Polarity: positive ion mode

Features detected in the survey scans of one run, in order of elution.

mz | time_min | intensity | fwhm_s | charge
443.767 | 0.12 | 6.1e0 | 6 | -
178.989 | 0.14 | 8.1e0 | 8 | -
358.837 | 0.14 | 3.0e0 | 9 | -
256.862 | 0.17 | 4.1e0 | 8 | -
223.988 | 0.19 | 7.1e0 | 5 | -
102.966 | 0.20 | 1.2e1 | 5 | -
163.969 | 0.20 | 8.1e0 | 6 | -
118.961 | 0.22 | 5.1e0 | 12 | -
480.685 | 0.22 | 4.1e0 | 9 | -
128.032 | 0.26 | 6.1e0 | 11 | -
142.965 | 0.27 | 1.6e1 | 11 | -
117.936 | 0.29 | 9.6e0 | 19 | -
260.873 | 0.29 | 6.0e0 | 8 | -
287.857 | 0.31 | 7.1e0 | 7 | -
118.961 | 0.32 | 5.1e0 | 12 | -
117.960 | 0.34 | 2.0e1 | 8 | -
146.960 | 0.34 | 1.3e1 | 17 | -
403.738 | 0.34 | 9.1e0 | 4 | -
384.831 | 0.34 | 5.8e0 | 6 | -
128.956 | 0.37 | 1.8e1 | 15 | -
125.970 | 0.37 | 1.7e1 | 8 | -
102.968 | 0.37 | 8.1e0 | 10 | -
183.969 | 0.37 | 6.1e0 | 4 | -
383.845 | 0.37 | 6.1e0 | 14 | -
126.971 | 0.39 | 1.3e1 | 11 | -
108.964 | 0.39 | 1.2e1 | 14 | -
178.996 | 0.39 | 8.1e0 | 8 | -
105.965 | 0.41 | 6.8e0 | 15 | -
117.980 | 0.43 | 1.1e1 | 4 | -
159.969 | 0.43 | 1.0e1 | 13 | -
188.977 | 0.43 | 1.0e1 | 6 | -
223.069 | 0.44 | 1.3e1 | 9 | -
116.953 | 0.44 | 8.0e0 | 17 | -
133.979 | 0.48 | 8.1e0 | 13 | -
101.092 | 0.48 | 4.1e0 | 8 | -
113.964 | 0.49 | 1.3e1 | 19 | -
100.013 | 0.49 | 7.1e0 | 11 | -
125.966 | 0.51 | 1.8e1 | 15 | -
133.972 | 0.51 | 7.1e0 | 8 | -
135.976 | 0.51 | 5.1e0 | 10 | -
